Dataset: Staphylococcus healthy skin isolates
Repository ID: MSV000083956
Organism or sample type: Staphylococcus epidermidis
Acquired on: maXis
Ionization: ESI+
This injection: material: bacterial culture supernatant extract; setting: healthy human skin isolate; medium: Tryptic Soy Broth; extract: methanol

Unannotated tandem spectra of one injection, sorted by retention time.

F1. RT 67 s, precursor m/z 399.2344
{116.0710 ... 2 | 148.0606 ... 3 | 158.0918 ... 6 | 175.1179 ... 9 | 188.0701 ... 12 | 197.1281 ... 6 | 198.1254 ... 2 | 205.0965 ... 9 | 206.1017 ... 2 | 212.1029 ... 1 | 230.1149 ... 2 | 235.0892 ... 2 | 244.1265 ... 1 | 245.1266 ... 1 | 332.1527 ... 2 | 339.1978 ... 1 | 382.2120 ... 2 | 399.2350 ... 100}

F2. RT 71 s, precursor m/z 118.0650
{101.0609 ... 9 | 118.0637 ... 100}

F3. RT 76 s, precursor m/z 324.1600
{120.0760 ... 8 | 148.0160 ... 9 | 148.0674 ... 9 | 177.0963 ... 8 | 183.1272 ... 13 | 183.1470 ... 17 | 195.0784 ... 10 | 200.1517 ... 21 | 207.1133 ... 19 | 219.1454 ... 13 | 229.1501 ... 32 | 230.1344 ... 11 | 247.1368 ... 15 | 271.1517 ... 9 | 272.1352 ... 100 | 273.1320 ... 19 | 301.1588 ... 15 | 322.1760 ... 9}

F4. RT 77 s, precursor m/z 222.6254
{84.0414 ... 18 | 88.0351 ... 16 | 98.0145 ... 12 | 110.0759 ... 13 | 115.0885 ... 76 | 120.0816 ... 14 | 130.0186 ... 12 | 130.0486 ... 94 | 148.0638 ... 13 | 157.1235 ... 18 | 169.1381 ... 15 | 173.1301 ... 100 | 174.1328 ... 14 | 199.0814 ... 15 | 199.1012 ... 23 | 201.1218 ... 47 | 202.1230 ... 15 | 213.1588 ... 36}

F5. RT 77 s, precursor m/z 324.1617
{116.0741 ... 14 | 120.0830 ... 21 | 183.1471 ... 22 | 197.0988 ... 14 | 200.1527 ... 18 | 207.1142 ... 26 | 210.1308 ... 11 | 213.1167 ... 12 | 219.1513 ... 26 | 229.1549 ... 47 | 235.1048 ... 18 | 247.1480 ... 13 | 255.1090 ... 27 | 272.1313 ... 100 | 273.1414 ... 27 | 292.1646 ... 17 | 301.1564 ... 20 | 324.1629 ... 17}

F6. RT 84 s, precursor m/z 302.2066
{86.0939 ... 16 | 116.0669 ... 26 | 129.1044 ... 10 | 132.1009 ... 23 | 142.1025 ... 11 | 158.1386 ... 13 | 185.1621 ... 43 | 189.1238 ... 20 | 199.1784 ... 58 | 200.1794 ... 14 | 213.1573 ... 100 | 214.1646 ... 25 | 227.1789 ... 40 | 228.1692 ... 18 | 229.1166 ... 15 | 300.1454 ... 16 | 300.1927 ... 29 | 302.2021 ... 50}

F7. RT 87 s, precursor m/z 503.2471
{132.0731 ... 15 | 187.1060 ... 58 | 199.1050 ... 15 | 209.0565 ... 13 | 215.1160 ... 11 | 226.0799 ... 26 | 243.1108 ... 70 | 244.0915 ... 14 | 244.1266 ... 39 | 245.1190 ... 12 | 331.1620 ... 18 | 338.0933 ... 12 | 344.1867 ... 20 | 355.1265 ... 11 | 372.1495 ... 29 | 373.1429 ... 13 | 501.2733 ... 28 | 503.2452 ... 100}

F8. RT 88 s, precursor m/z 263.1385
{86.0962 ... 7 | 126.0532 ... 4 | 147.1131 ... 6 | 157.1323 ... 27 | 158.1326 ... 2 | 162.0923 ... 2 | 185.1279 ... 23 | 186.1405 ... 2 | 187.1068 ... 3 | 188.0705 ... 2 | 195.1104 ... 4 | 205.0984 ... 3 | 213.1218 ... 2 | 226.1573 ... 3 | 244.1640 ... 32 | 245.0905 ... 3 | 245.1693 ... 8 | 263.1382 ... 100}

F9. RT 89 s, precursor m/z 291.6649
{84.0425 ... 68 | 112.1111 ... 76 | 118.0805 ... 65 | 132.0608 ... 70 | 139.1111 ... 55 | 157.0646 ... 51 | 157.1331 ... 64 | 192.1192 ... 52 | 199.1070 ... 54 | 215.1351 ... 52 | 216.1394 ... 62 | 219.1600 ... 96 | 240.1009 ... 100 | 240.1351 ... 100 | 243.1442 ... 76 | 245.1520 ... 97 | 247.1025 ... 68 | 247.1548 ... 53}

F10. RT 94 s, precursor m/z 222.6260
{84.0434 ... 11 | 86.0997 ... 10 | 98.0241 ... 5 | 98.0559 ... 6 | 102.0494 ... 6 | 115.0823 ... 28 | 130.0205 ... 6 | 130.0497 ... 100 | 131.0540 ... 9 | 156.1069 ... 6 | 167.1232 ... 6 | 173.1277 ... 49 | 174.1343 ... 9 | 185.1656 ... 6 | 197.1108 ... 6 | 201.0721 ... 7 | 201.1212 ... 19 | 211.1433 ... 7}

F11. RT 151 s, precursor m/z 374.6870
{129.0999 ... 4 | 147.1117 ... 13 | 167.0807 ... 59 | 168.0873 ... 5 | 185.0906 ... 29 | 186.0963 ... 5 | 215.0845 ... 20 | 217.1316 ... 16 | 226.1463 ... 5 | 233.0940 ... 39 | 234.0999 ... 7 | 242.1490 ... 31 | 243.0813 ... 14 | 244.1648 ... 100 | 245.1263 ... 8 | 245.1659 ... 14 | 261.0892 ... 20 | 340.1312 ... 11}

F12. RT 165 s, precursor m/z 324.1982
{110.0695 ... 8 | 116.0702 ... 100 | 117.0726 ... 7 | 147.0750 ... 4 | 166.0621 ... 12 | 181.1121 ... 11 | 185.1664 ... 17 | 192.0772 ... 10 | 197.1315 ... 5 | 209.1002 ... 38 | 210.1041 ... 5 | 211.1438 ... 5 | 233.1409 ... 8 | 244.1310 ... 22 | 251.1500 ... 6 | 261.1350 ... 9 | 279.1476 ... 4 | 322.1868 ... 24}

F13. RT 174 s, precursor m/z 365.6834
{102.0570 ... 6 | 116.0721 ... 10 | 120.0689 ... 8 | 122.0588 ... 5 | 147.1098 ... 7 | 167.0423 ... 6 | 167.0802 ... 47 | 215.0863 ... 14 | 217.1327 ... 28 | 226.1548 ... 10 | 229.1540 ... 8 | 243.0697 ... 15 | 244.1640 ... 100 | 245.1222 ... 18 | 245.1689 ... 16 | 289.1312 ... 7 | 317.1142 ... 5 | 340.1308 ... 21}

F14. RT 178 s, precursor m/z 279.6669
{98.0584 ... 6 | 103.0496 ... 4 | 120.0803 ... 100 | 121.0810 ... 12 | 166.0848 ... 57 | 167.0874 ... 9 | 167.1142 ... 10 | 169.1290 ... 11 | 171.1485 ... 42 | 172.1502 ... 12 | 182.1132 ... 5 | 183.1252 ... 5 | 195.1062 ... 6 | 197.1255 ... 12 | 199.1432 ... 57 | 200.1466 ... 6 | 263.1364 ... 14 | 266.1810 ... 5}

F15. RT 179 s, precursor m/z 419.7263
{86.0984 ... 9 | 116.0581 ... 10 | 120.0819 ... 9 | 183.1476 ... 14 | 185.1621 ... 15 | 195.1115 ... 9 | 201.1220 ... 9 | 213.0850 ... 12 | 217.1331 ... 22 | 230.1128 ... 100 | 231.1000 ... 41 | 240.1755 ... 9 | 245.1269 ... 27 | 252.1279 ... 10 | 337.2236 ... 36 | 365.2182 ... 46 | 376.1892 ... 9 | 399.2046 ... 9}

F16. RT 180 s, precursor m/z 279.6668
{120.0800 ... 100 | 121.0854 ... 11 | 166.0853 ... 37 | 167.0843 ... 6 | 167.1121 ... 14 | 169.1333 ... 12 | 171.1513 ... 56 | 182.1048 ... 4 | 183.1309 ... 7 | 197.1245 ... 7 | 198.1356 ... 6 | 199.1471 ... 41 | 201.1459 ... 4 | 233.1216 ... 4 | 235.0733 ... 4 | 263.1416 ... 19 | 264.1435 ... 4 | 278.1003 ... 5}

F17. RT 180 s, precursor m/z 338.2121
{110.0692 ... 24 | 116.0691 ... 100 | 117.0673 ... 9 | 120.0796 ... 8 | 166.0598 ... 15 | 166.0833 ... 8 | 183.1488 ... 14 | 193.1406 ... 8 | 209.1372 ... 14 | 215.1152 ... 10 | 215.1398 ... 9 | 220.1021 ... 10 | 223.1564 ... 15 | 233.1360 ... 9 | 234.1264 ... 10 | 237.1321 ... 62 | 238.1338 ... 14 | 251.1511 ... 11}

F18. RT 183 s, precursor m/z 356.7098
{86.0993 ... 11 | 110.0625 ... 14 | 116.0700 ... 53 | 161.0428 ... 10 | 169.1342 ... 11 | 173.0905 ... 11 | 221.0882 ... 11 | 227.1843 ... 12 | 229.1538 ... 100 | 240.1410 ... 27 | 245.1696 ... 14 | 259.1458 ... 11 | 261.1353 ... 13 | 269.1057 ... 11 | 277.1294 ... 12 | 286.1288 ... 13 | 338.2040 ... 12 | 355.1452 ... 15}

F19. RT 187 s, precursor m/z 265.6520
{86.0956 ... 62 | 115.0810 ... 22 | 116.0682 ... 14 | 127.0887 ... 29 | 132.0995 ... 16 | 155.0805 ... 100 | 169.0804 ... 15 | 183.1491 ... 17 | 196.1211 ... 13 | 217.1326 ... 16 | 221.1290 ... 14 | 229.1126 ... 19 | 229.1581 ... 24 | 230.1575 ... 12 | 245.1348 ... 15 | 252.1451 ... 18 | 256.1400 ... 17 | 264.1371 ... 13}

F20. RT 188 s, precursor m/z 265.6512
{86.0994 ... 98 | 120.0758 ... 64 | 121.0855 ... 30 | 127.0589 ... 35 | 127.0879 ... 100 | 132.1004 ... 91 | 155.0535 ... 27 | 192.1137 ... 27 | 211.1380 ... 28 | 214.1365 ... 60 | 217.0938 ... 26 | 217.1322 ... 64 | 219.1069 ... 35 | 229.1619 ... 26 | 230.2584 ... 28 | 243.1492 ... 37 | 256.1287 ... 50 | 256.1545 ... 42}

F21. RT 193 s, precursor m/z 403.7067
{91.0354 ... 32 | 102.0531 ... 33 | 116.0738 ... 47 | 117.0708 ... 30 | 120.0854 ... 49 | 133.0574 ... 29 | 205.0959 ... 39 | 211.1509 ... 31 | 219.1486 ... 100 | 229.1475 ... 47 | 235.1248 ... 29 | 245.1153 ... 87 | 247.0750 ... 37 | 247.1440 ... 90 | 251.1265 ... 32 | 259.1128 ... 37 | 263.1396 ... 33 | 321.1953 ... 39}

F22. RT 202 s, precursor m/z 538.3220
{106.0505 ... 17 | 120.0844 ... 14 | 169.1231 ... 19 | 183.1517 ... 13 | 193.1300 ... 13 | 203.1035 ... 14 | 211.1379 ... 14 | 214.1229 ... 15 | 215.1389 ... 100 | 217.0987 ... 14 | 229.1503 ... 44 | 230.1568 ... 16 | 244.1292 ... 14 | 263.1277 ... 23 | 308.1919 ... 15 | 326.2021 ... 23 | 328.2197 ... 58 | 538.3237 ... 17}

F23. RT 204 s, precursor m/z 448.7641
{84.0467 ... 25 | 101.0734 ... 16 | 115.0818 ... 11 | 116.0702 ... 100 | 117.0744 ... 13 | 120.0819 ... 29 | 171.1483 ... 49 | 172.1430 ... 14 | 195.1155 ... 15 | 199.1434 ... 75 | 200.1499 ... 20 | 217.1366 ... 25 | 227.1009 ... 21 | 229.1529 ... 25 | 242.1491 ... 15 | 244.1281 ... 17 | 342.1856 ... 37 | 427.2578 ... 17}

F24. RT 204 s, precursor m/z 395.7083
{110.0701 ... 11 | 116.0731 ... 24 | 136.0727 ... 20 | 183.1053 ... 12 | 197.1284 ... 13 | 211.1500 ... 13 | 215.1393 ... 11 | 217.1312 ... 19 | 223.1052 ... 11 | 229.1536 ... 100 | 230.1570 ... 27 | 233.1315 ... 12 | 237.1384 ... 37 | 245.1201 ... 16 | 252.1422 ... 17 | 261.1272 ... 26 | 350.2148 ... 28 | 376.1954 ... 19}

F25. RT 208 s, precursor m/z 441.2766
{116.0800 ... 24 | 129.1035 ... 28 | 211.1455 ... 33 | 215.1400 ... 27 | 229.1542 ... 27 | 230.1154 ... 33 | 230.1587 ... 29 | 231.1246 ... 31 | 233.1644 ... 100 | 234.1652 ... 29 | 244.1291 ... 66 | 245.1114 ... 34 | 245.1419 ... 35 | 248.1595 ... 29 | 261.1613 ... 61 | 266.1658 ... 25 | 324.2238 ... 45 | 439.2900 ... 32}

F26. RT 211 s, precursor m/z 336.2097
{86.0955 ... 27 | 87.1001 ... 7 | 98.0591 ... 11 | 120.0541 ... 6 | 120.0814 ... 100 | 126.0568 ... 25 | 132.1009 ... 76 | 171.1490 ... 93 | 195.1105 ... 33 | 197.1298 ... 13 | 199.1412 ... 60 | 200.1404 ... 6 | 217.1298 ... 30 | 245.1244 ... 15 | 279.1757 ... 29 | 294.1799 ... 7 | 296.2024 ... 17 | 314.1826 ... 18}

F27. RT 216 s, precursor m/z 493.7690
{116.0695 ... 100 | 117.0750 ... 8 | 136.0761 ... 15 | 183.1491 ... 13 | 199.1431 ... 14 | 217.1344 ... 16 | 218.1344 ... 9 | 229.1505 ... 43 | 235.1423 ... 26 | 245.1293 ... 14 | 252.1323 ... 17 | 263.1383 ... 45 | 337.2232 ... 20 | 360.1976 ... 11 | 365.2120 ... 9 | 383.2250 ... 10 | 399.2085 ... 14 | 480.2843 ... 13}

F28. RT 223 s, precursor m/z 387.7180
{116.0578 ... 12 | 166.0929 ... 13 | 180.0772 ... 19 | 181.0577 ... 14 | 184.1585 ... 13 | 197.1047 ... 23 | 197.1267 ... 28 | 215.0544 ... 14 | 215.1243 ... 26 | 216.1374 ... 17 | 229.1536 ... 100 | 230.1570 ... 37 | 231.0995 ... 23 | 245.1373 ... 22 | 257.1374 ... 21 | 285.1192 ... 19 | 302.1639 ... 39 | 340.1690 ... 16}

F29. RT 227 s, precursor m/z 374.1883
{118.0665 ... 38 | 132.0856 ... 25 | 167.0626 ... 23 | 170.1334 ... 22 | 174.1287 ... 48 | 185.0766 ... 25 | 206.1238 ... 27 | 217.1323 ... 25 | 231.1465 ... 48 | 244.1655 ... 23 | 245.1197 ... 81 | 246.1184 ... 26 | 252.1351 ... 24 | 259.1461 ... 51 | 263.0977 ... 24 | 263.1396 ... 100 | 280.1656 ... 22 | 372.1886 ... 25}

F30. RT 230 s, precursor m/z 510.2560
{86.0973 ... 53 | 116.0715 ... 43 | 120.0808 ... 41 | 182.0828 ... 38 | 189.1236 ... 46 | 203.0893 ... 44 | 209.0887 ... 51 | 229.1256 ... 46 | 231.0842 ... 100 | 245.1130 ... 90 | 258.1047 ... 48 | 272.1666 ... 46 | 302.1189 ... 52 | 326.2088 ... 43 | 374.1757 ... 39 | 397.2415 ... 38 | 455.2659 ... 39 | 490.2803 ... 53}

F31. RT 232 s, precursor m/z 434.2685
{86.0967 ... 27 | 132.1047 ... 98 | 133.0691 ... 19 | 169.1342 ... 43 | 171.1328 ... 23 | 176.0867 ... 32 | 197.1281 ... 100 | 212.0833 ... 26 | 213.0966 ... 26 | 229.1620 ... 21 | 230.1107 ... 23 | 280.1684 ... 20 | 294.1554 ... 24 | 296.1982 ... 46 | 297.1924 ... 40 | 367.2703 ... 28 | 393.2485 ... 27 | 395.2671 ... 85}

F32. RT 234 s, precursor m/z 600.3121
{116.0683 ... 28 | 179.0565 ... 13 | 183.1482 ... 34 | 211.1397 ... 31 | 229.1513 ... 37 | 230.1154 ... 38 | 244.1305 ... 14 | 245.1335 ... 14 | 247.1195 ... 94 | 248.1252 ... 19 | 263.1375 ... 18 | 275.1152 ... 90 | 326.2117 ... 33 | 360.1913 ... 54 | 372.1668 ... 79 | 485.2518 ... 100 | 486.2573 ... 32 | 600.3160 ... 49}

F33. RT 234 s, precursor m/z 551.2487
{169.1333 ... 12 | 179.1514 ... 12 | 216.1540 ... 13 | 217.1274 ... 12 | 218.1297 ... 12 | 227.1002 ... 14 | 229.1532 ... 52 | 230.1124 ... 38 | 230.1513 ... 12 | 235.1435 ... 14 | 244.1310 ... 21 | 245.0899 ... 19 | 245.1205 ... 12 | 438.1717 ... 20 | 473.2850 ... 12 | 533.2247 ... 14 | 549.2781 ... 12 | 551.2510 ... 100}

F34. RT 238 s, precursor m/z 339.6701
{86.0949 ... 8 | 87.1015 ... 6 | 88.1017 ... 7 | 116.0684 ... 78 | 120.0824 ... 7 | 179.1194 ... 5 | 183.1488 ... 13 | 191.0669 ... 6 | 211.0682 ... 6 | 212.0467 ... 9 | 214.0753 ... 8 | 229.1584 ... 9 | 240.0539 ... 16 | 257.0691 ... 9 | 258.0599 ... 100 | 278.2263 ... 6 | 325.1378 ... 73 | 326.1358 ... 26}

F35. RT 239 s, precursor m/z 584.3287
{116.0720 ... 27 | 183.1492 ... 47 | 199.1090 ... 17 | 211.1451 ... 43 | 229.1548 ... 27 | 230.1072 ... 21 | 231.1211 ... 37 | 232.1319 ... 16 | 242.1507 ... 36 | 243.1542 ... 24 | 245.1179 ... 19 | 259.1179 ... 88 | 263.1364 ... 19 | 326.2043 ... 100 | 327.2116 ... 18 | 344.1803 ... 45 | 360.1916 ... 46 | 469.2536 ... 46}

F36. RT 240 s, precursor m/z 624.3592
{116.0684 ... 3 | 183.1441 ... 4 | 197.1226 ... 3 | 217.1355 ... 3 | 229.1537 ... 32 | 230.1550 ... 4 | 269.9363 ... 3 | 274.9363 ... 5 | 283.1326 ... 6 | 287.9477 ... 7 | 311.9423 ... 4 | 351.9647 ... 3 | 413.9760 ... 5 | 475.9889 ... 6 | 477.9873 ... 6 | 539.9987 ... 6 | 558.0180 ... 4 | 622.0259 ... 100}

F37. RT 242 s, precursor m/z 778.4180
{169.1338 ... 20 | 199.1077 ... 17 | 229.1104 ... 20 | 229.1470 ... 22 | 230.1162 ... 37 | 231.1095 ... 20 | 244.1236 ... 16 | 296.1966 ... 16 | 310.1373 ... 30 | 344.1761 ... 100 | 409.2047 ... 46 | 426.2403 ... 17 | 455.2525 ... 28 | 583.3174 ... 25 | 607.3427 ... 45 | 608.3483 ... 22 | 624.3743 ... 37 | 693.9836 ... 19}

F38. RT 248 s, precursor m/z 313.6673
{86.0985 ... 6 | 116.0699 ... 90 | 117.0751 ... 16 | 132.0471 ... 4 | 160.0513 ... 18 | 178.0584 ... 12 | 183.1480 ... 17 | 188.0492 ... 11 | 188.2066 ... 4 | 205.0711 ... 9 | 206.0557 ... 35 | 207.0478 ... 4 | 211.1401 ... 6 | 231.0807 ... 4 | 273.1323 ... 100 | 274.1412 ... 12 | 301.1268 ... 50 | 302.1266 ... 9}

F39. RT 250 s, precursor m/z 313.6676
{86.0937 ... 10 | 116.0717 ... 63 | 160.0358 ... 7 | 177.1287 ... 6 | 178.0603 ... 15 | 188.0435 ... 14 | 200.1592 ... 13 | 206.0148 ... 11 | 206.0549 ... 37 | 211.0693 ... 6 | 217.0773 ... 7 | 273.0805 ... 7 | 273.1337 ... 100 | 274.1390 ... 18 | 295.2227 ... 8 | 301.0879 ... 8 | 301.1283 ... 51 | 302.1236 ... 15}

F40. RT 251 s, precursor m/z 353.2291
{116.0578 ... 9 | 122.1000 ... 8 | 158.0395 ... 11 | 216.9841 ... 11 | 217.1658 ... 7 | 223.1365 ... 9 | 235.0418 ... 11 | 237.0852 ... 6 | 278.1544 ... 9 | 304.1612 ... 9 | 329.3225 ... 12 | 330.3025 ... 10 | 331.1506 ... 2 | 335.1668 ... 9 | 341.3058 ... 5 | 351.1981 ... 6 | 351.2314 ... 10 | 353.2336 ... 100}

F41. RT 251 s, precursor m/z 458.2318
{116.0714 ... 51 | 158.0479 ... 25 | 165.1012 ... 29 | 195.1156 ... 34 | 197.1377 ... 26 | 203.1185 ... 29 | 211.1473 ... 25 | 217.1376 ... 25 | 229.1542 ... 100 | 230.1121 ... 31 | 230.1267 ... 39 | 240.1764 ... 30 | 263.1462 ... 38 | 300.1739 ... 25 | 310.1608 ... 25 | 320.1589 ... 31 | 344.1780 ... 32 | 365.1748 ... 26}

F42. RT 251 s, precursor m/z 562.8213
{116.0717 ... 68 | 118.0898 ... 44 | 146.0636 ... 33 | 161.0727 ... 38 | 171.1521 ... 68 | 199.1441 ... 65 | 217.1337 ... 44 | 227.1061 ... 48 | 229.1513 ... 54 | 245.1300 ... 100 | 314.1814 ... 36 | 330.2233 ... 48 | 342.1808 ... 55 | 344.1600 ... 50 | 344.1863 ... 88 | 345.1966 ... 51 | 463.7389 ... 32 | 464.2662 ... 32}

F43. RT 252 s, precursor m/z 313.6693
{115.9695 ... 13 | 116.0716 ... 66 | 173.1166 ... 18 | 177.1446 ... 14 | 195.0684 ... 15 | 200.1625 ... 100 | 206.0530 ... 17 | 211.1439 ... 14 | 235.1148 ... 18 | 249.0641 ... 20 | 255.1278 ... 14 | 268.0802 ... 13 | 273.1333 ... 44 | 277.2127 ... 26 | 295.2249 ... 30 | 297.1965 ... 20 | 301.1021 ... 12 | 301.1272 ... 14}

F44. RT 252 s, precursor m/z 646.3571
{116.0734 ... 5 | 160.1032 ... 5 | 197.1336 ... 4 | 229.1487 ... 8 | 230.1012 ... 4 | 245.1215 ... 4 | 259.1771 ... 9 | 263.1371 ... 18 | 264.1420 ... 4 | 287.1659 ... 8 | 348.1772 ... 4 | 349.1707 ... 4 | 360.1926 ... 100 | 361.1938 ... 21 | 362.1926 ... 7 | 435.2488 ... 5 | 461.2541 ... 4 | 646.3567 ... 29}

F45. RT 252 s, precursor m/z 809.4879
{195.1126 ... 14 | 229.1608 ... 19 | 230.1185 ... 25 | 244.1302 ... 30 | 245.1061 ... 15 | 263.1437 ... 17 | 280.1730 ... 14 | 308.1947 ... 18 | 342.1898 ... 20 | 344.2009 ... 13 | 360.1918 ... 30 | 361.1790 ... 15 | 427.2662 ... 14 | 448.2410 ... 15 | 460.2453 ... 16 | 473.2725 ... 100 | 474.2776 ... 39 | 734.4243 ... 16}

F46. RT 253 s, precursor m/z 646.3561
{116.0678 ... 37 | 229.1495 ... 45 | 230.1115 ... 29 | 245.1208 ... 31 | 287.1690 ... 29 | 297.1763 ... 27 | 342.1878 ... 29 | 360.1889 ... 100 | 386.2044 ... 20 | 414.2090 ... 19 | 440.2581 ... 21 | 486.2208 ... 20 | 634.2732 ... 18 | 643.2775 ... 30 | 643.3859 ... 18 | 644.0266 ... 31 | 644.3290 ... 20 | 646.3624 ... 30}

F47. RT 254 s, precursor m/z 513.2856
{198.1496 ... 33 | 211.1381 ... 30 | 215.1376 ... 20 | 217.1289 ... 35 | 229.1522 ... 80 | 242.0818 ... 21 | 242.1471 ... 25 | 245.1135 ... 100 | 246.1448 ... 18 | 254.0918 ... 20 | 262.1356 ... 23 | 283.1617 ... 27 | 316.2033 ... 18 | 375.1813 ... 18 | 402.1852 ... 25 | 409.2240 ... 20 | 426.2276 ... 19 | 465.3130 ... 26}

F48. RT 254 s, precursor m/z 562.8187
{171.1431 ... 48 | 188.1459 ... 28 | 193.1033 ... 42 | 199.1489 ... 40 | 200.1440 ... 59 | 211.1449 ... 30 | 227.0956 ... 60 | 229.1384 ... 41 | 229.1598 ... 58 | 230.1118 ... 71 | 231.1221 ... 34 | 241.0994 ... 39 | 344.1808 ... 100 | 345.1878 ... 37 | 446.2025 ... 46 | 455.2691 ... 43 | 559.2751 ... 29 | 560.3474 ... 31}

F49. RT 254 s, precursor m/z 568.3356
{116.0668 ... 10 | 193.0934 ... 13 | 213.0791 ... 7 | 215.1379 ... 23 | 221.0824 ... 12 | 223.1814 ... 11 | 226.1185 ... 16 | 230.1121 ... 100 | 245.1125 ... 15 | 269.1784 ... 15 | 326.2115 ... 13 | 339.2086 ... 13 | 354.2043 ... 18 | 409.2398 ... 15 | 446.1680 ... 7 | 446.2068 ... 8 | 468.2498 ... 8 | 568.3310 ... 56}

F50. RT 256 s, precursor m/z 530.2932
{116.0693 ... 20 | 154.0856 ... 13 | 194.0668 ... 11 | 211.1827 ... 11 | 227.1215 ... 11 | 228.1505 ... 11 | 229.1127 ... 13 | 229.1538 ... 100 | 230.1540 ... 34 | 245.1262 ... 11 | 271.1387 ... 17 | 295.0589 ... 12 | 328.2196 ... 14 | 330.1294 ... 21 | 376.0912 ... 11 | 415.2635 ... 11 | 422.7037 ... 11 | 471.1929 ... 11}

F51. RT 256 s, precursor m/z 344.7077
{86.0904 ... 17 | 147.0762 ... 22 | 156.1077 ... 18 | 158.0668 ... 18 | 185.0827 ... 30 | 212.1559 ... 16 | 223.1473 ... 16 | 228.1248 ... 19 | 229.1556 ... 45 | 230.1111 ... 19 | 232.0914 ... 15 | 234.1497 ... 14 | 244.0455 ... 13 | 244.1281 ... 26 | 249.1616 ... 100 | 251.1484 ... 25 | 300.1843 ... 18 | 327.2122 ... 19}

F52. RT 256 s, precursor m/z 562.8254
{116.0684 ... 17 | 118.0892 ... 14 | 187.1028 ... 10 | 193.0955 ... 28 | 199.1451 ... 14 | 211.1411 ... 11 | 213.1217 ... 10 | 221.0895 ... 33 | 226.0854 ... 13 | 226.1114 ... 25 | 227.1190 ... 12 | 229.1604 ... 14 | 230.1132 ... 100 | 245.1115 ... 10 | 344.1776 ... 48 | 468.2288 ... 10 | 469.2643 ... 12 | 472.2928 ... 10}

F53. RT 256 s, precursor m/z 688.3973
{183.1387 ... 30 | 184.1561 ... 23 | 215.1347 ... 30 | 225.1756 ... 22 | 229.1485 ... 39 | 244.1255 ... 70 | 245.1246 ... 27 | 246.1289 ... 26 | 249.1456 ... 35 | 251.1240 ... 30 | 263.1066 ... 22 | 286.1726 ... 32 | 324.2236 ... 26 | 326.2105 ... 62 | 333.1708 ... 26 | 440.2579 ... 100 | 441.2416 ... 34 | 455.2364 ... 27}

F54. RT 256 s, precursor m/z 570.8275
{116.0720 ... 58 | 168.1073 ... 32 | 183.1519 ... 56 | 193.0541 ... 35 | 228.1484 ... 32 | 229.1575 ... 100 | 230.1164 ... 35 | 231.1065 ... 34 | 231.1198 ... 44 | 231.1478 ... 38 | 235.1060 ... 34 | 259.1393 ... 49 | 263.1364 ... 32 | 267.1206 ... 37 | 282.0714 ... 32 | 310.0862 ... 54 | 397.2154 ... 60 | 473.2806 ... 89}

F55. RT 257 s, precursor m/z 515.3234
{116.0719 ... 31 | 160.1119 ... 40 | 174.1246 ... 34 | 199.1366 ... 22 | 215.1371 ... 100 | 217.1353 ... 30 | 229.1550 ... 69 | 230.1280 ... 16 | 245.1129 ... 47 | 247.0641 ... 18 | 248.1049 ... 17 | 273.1932 ... 60 | 274.2000 ... 18 | 275.1988 ... 18 | 285.1043 ... 16 | 301.1903 ... 65 | 342.1843 ... 33 | 402.1814 ... 23}

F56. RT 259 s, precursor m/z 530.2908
{155.0835 ... 14 | 159.0885 ... 15 | 207.1113 ... 13 | 217.1287 ... 13 | 229.1563 ... 100 | 230.1479 ... 17 | 244.0918 ... 18 | 255.1020 ... 13 | 264.1024 ... 13 | 268.1628 ... 13 | 269.1804 ... 20 | 273.1740 ... 14 | 283.0941 ... 15 | 290.1806 ... 14 | 338.2144 ... 20 | 343.1258 ... 14 | 453.2267 ... 14 | 530.2897 ... 99}

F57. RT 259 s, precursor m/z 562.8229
{116.0678 ... 45 | 118.0898 ... 49 | 187.1084 ... 33 | 199.1408 ... 74 | 227.0916 ... 49 | 227.1093 ... 35 | 229.1566 ... 37 | 230.1129 ... 37 | 242.2292 ... 27 | 245.0931 ... 31 | 245.1186 ... 56 | 337.2190 ... 32 | 342.1841 ... 93 | 344.1860 ... 100 | 360.1911 ... 36 | 362.1936 ... 36 | 427.2645 ... 29 | 455.2523 ... 43}

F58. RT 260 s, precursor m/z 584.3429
{116.0726 ... 19 | 195.1451 ... 18 | 211.1506 ... 20 | 211.1791 ... 23 | 215.1389 ... 87 | 223.1439 ... 21 | 229.1336 ... 26 | 229.1483 ... 25 | 239.1776 ... 18 | 243.1459 ... 29 | 255.1146 ... 22 | 283.1080 ... 19 | 342.2142 ... 37 | 370.2143 ... 29 | 437.2843 ... 16 | 566.3220 ... 18 | 567.3259 ... 16 | 584.3411 ... 100}

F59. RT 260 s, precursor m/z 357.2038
{95.0919 ... 14 | 117.0902 ... 9 | 166.0967 ... 11 | 179.0530 ... 24 | 191.0562 ... 9 | 193.1566 ... 8 | 194.1208 ... 10 | 204.1099 ... 9 | 212.1515 ... 10 | 229.1557 ... 76 | 230.1600 ... 10 | 233.1329 ... 9 | 247.1187 ... 100 | 248.1182 ... 14 | 265.1244 ... 10 | 275.0500 ... 10 | 275.1109 ... 40 | 341.2263 ... 9}

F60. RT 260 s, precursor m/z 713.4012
{211.1430 ... 4 | 229.1538 ... 100 | 230.0949 ... 7 | 230.1158 ... 6 | 230.1538 ... 7 | 245.1081 ... 4 | 247.1170 ... 16 | 248.1246 ... 5 | 275.1086 ... 8 | 344.1769 ... 6 | 372.1645 ... 4 | 439.2874 ... 7 | 440.2964 ... 4 | 461.2748 ... 4 | 485.2571 ... 7 | 711.3682 ... 4 | 711.4249 ... 7 | 713.3971 ... 10}

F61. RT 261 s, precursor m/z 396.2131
{116.0537 ... 5 | 183.1523 ... 8 | 229.1203 ... 9 | 229.1523 ... 100 | 230.1535 ... 10 | 240.0466 ... 9 | 258.0618 ... 15 | 259.1828 ... 6 | 288.1398 ... 5 | 300.3459 ... 6 | 301.1237 ... 5 | 325.1398 ... 26 | 339.1547 ... 5 | 351.1676 ... 5 | 353.1367 ... 37 | 356.1635 ... 5 | 356.6979 ... 5 | 394.1732 ... 9}

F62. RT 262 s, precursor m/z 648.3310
{116.0628 ... 28 | 120.0835 ... 32 | 227.1100 ... 39 | 229.1091 ... 37 | 229.1519 ... 100 | 244.1246 ... 40 | 257.1454 ... 27 | 261.1299 ... 35 | 270.1472 ... 27 | 310.2203 ... 29 | 331.1264 ... 26 | 360.1948 ... 39 | 432.1649 ... 31 | 489.1513 ... 29 | 505.2477 ... 29 | 533.2978 ... 31 | 645.3427 ... 33 | 646.3549 ... 52}

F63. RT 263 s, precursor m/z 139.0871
{79.5108 ... 7 | 108.0656 ... 23 | 121.0691 ... 19 | 139.0839 ... 100}

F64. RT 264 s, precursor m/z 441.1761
{158.1138 ... 10 | 167.0536 ... 14 | 183.1474 ... 13 | 185.0746 ... 10 | 213.0751 ... 13 | 225.0921 ... 10 | 230.1174 ... 13 | 244.1371 ... 10 | 248.1172 ... 16 | 266.1306 ... 100 | 267.1346 ... 21 | 294.0686 ... 10 | 294.1244 ... 65 | 296.0995 ... 30 | 300.1959 ... 12 | 324.0945 ... 10 | 439.2993 ... 27 | 441.1785 ... 74}

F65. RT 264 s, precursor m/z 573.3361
{120.0808 ... 100 | 129.1048 ... 19 | 147.1139 ... 20 | 171.1169 ... 26 | 177.1001 ... 31 | 185.1561 ... 20 | 200.1302 ... 27 | 201.1175 ... 17 | 205.0940 ... 26 | 213.0893 ... 15 | 244.0928 ... 32 | 260.1903 ... 52 | 273.1629 ... 16 | 288.1160 ... 18 | 300.1558 ... 19 | 318.1839 ... 20 | 400.1831 ... 16 | 573.3422 ... 17}

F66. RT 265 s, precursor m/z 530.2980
{116.0737 ... 31 | 120.0666 ... 12 | 121.0864 ... 12 | 132.0812 ... 15 | 132.1028 ... 52 | 182.1020 ... 11 | 183.1563 ... 13 | 195.1105 ... 12 | 200.1402 ... 19 | 229.1516 ... 100 | 240.0671 ... 14 | 276.0832 ... 12 | 278.0908 ... 14 | 295.0951 ... 11 | 296.0996 ... 12 | 370.1815 ... 15 | 440.2584 ... 11 | 530.2969 ... 16}

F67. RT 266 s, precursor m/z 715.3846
{167.0608 ... 27 | 195.1142 ... 27 | 197.1633 ... 28 | 208.1055 ... 26 | 225.1674 ... 45 | 229.1559 ... 76 | 260.1476 ... 34 | 263.1431 ... 41 | 277.1402 ... 28 | 310.1807 ... 60 | 328.2018 ... 61 | 360.1867 ... 100 | 361.1514 ... 38 | 555.2889 ... 27 | 569.3190 ... 34 | 618.2092 ... 27 | 697.3853 ... 36 | 715.3909 ... 65}

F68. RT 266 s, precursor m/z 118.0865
{76.3292 ... 7 | 102.0598 ... 19 | 116.5085 ... 5 | 118.0860 ... 100}

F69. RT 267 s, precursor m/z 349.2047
{173.1178 ... 15 | 191.1199 ... 14 | 201.0576 ... 19 | 203.0509 ... 17 | 211.1430 ... 40 | 217.0822 ... 18 | 221.0902 ... 17 | 229.1431 ... 35 | 229.1566 ... 34 | 230.1577 ... 40 | 231.1212 ... 100 | 232.1181 ... 45 | 244.1232 ... 32 | 259.1148 ... 67 | 260.0948 ... 20 | 316.2147 ... 14 | 318.2211 ... 17 | 349.2049 ... 14}

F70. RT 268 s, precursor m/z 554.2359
{116.0707 ... 5 | 185.0646 ... 3 | 195.0479 ... 3 | 229.1525 ... 7 | 230.1062 ... 8 | 231.0948 ... 3 | 264.1134 ... 32 | 265.1198 ... 4 | 292.1057 ... 100 | 293.1113 ... 16 | 294.1125 ... 6 | 311.1371 ... 4 | 325.1862 ... 4 | 326.2081 ... 5 | 327.2168 ... 3 | 336.1875 ... 2 | 360.1875 ... 8 | 376.1873 ... 3}

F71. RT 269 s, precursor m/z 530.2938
{116.0715 ... 31 | 117.0769 ... 26 | 127.0917 ... 24 | 134.0687 ... 20 | 155.0658 ... 20 | 229.1509 ... 100 | 244.1012 ... 40 | 244.1295 ... 47 | 255.1164 ... 19 | 302.1582 ... 22 | 303.1457 ... 28 | 313.1009 ... 23 | 327.2030 ... 22 | 356.1840 ... 20 | 376.2123 ... 32 | 383.0982 ... 24 | 487.1732 ... 26 | 530.2966 ... 87}

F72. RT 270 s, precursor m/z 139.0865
{92.0524 ... 15 | 109.0777 ... 18 | 121.0632 ... 16 | 139.0885 ... 100}

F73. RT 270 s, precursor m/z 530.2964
{104.0534 ... 24 | 116.0705 ... 51 | 166.0843 ... 40 | 167.1182 ... 25 | 185.1333 ... 28 | 207.1164 ... 30 | 216.1081 ... 24 | 229.1540 ... 100 | 242.1587 ... 24 | 244.1216 ... 26 | 247.0667 ... 28 | 255.1122 ... 26 | 266.1083 ... 24 | 275.1531 ... 36 | 284.1405 ... 29 | 326.2093 ... 66 | 356.1160 ... 26 | 398.2269 ... 26}

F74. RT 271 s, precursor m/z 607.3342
{160.1120 ... 9 | 208.1006 ... 9 | 227.1056 ... 15 | 229.1169 ... 11 | 230.1181 ... 14 | 245.1231 ... 16 | 259.1830 ... 18 | 261.1655 ... 9 | 280.1377 ... 11 | 287.1743 ... 26 | 342.1819 ... 13 | 344.1783 ... 100 | 345.1893 ... 17 | 359.2187 ... 9 | 377.1491 ... 9 | 455.2556 ... 15 | 583.3241 ... 20 | 584.3213 ... 25}
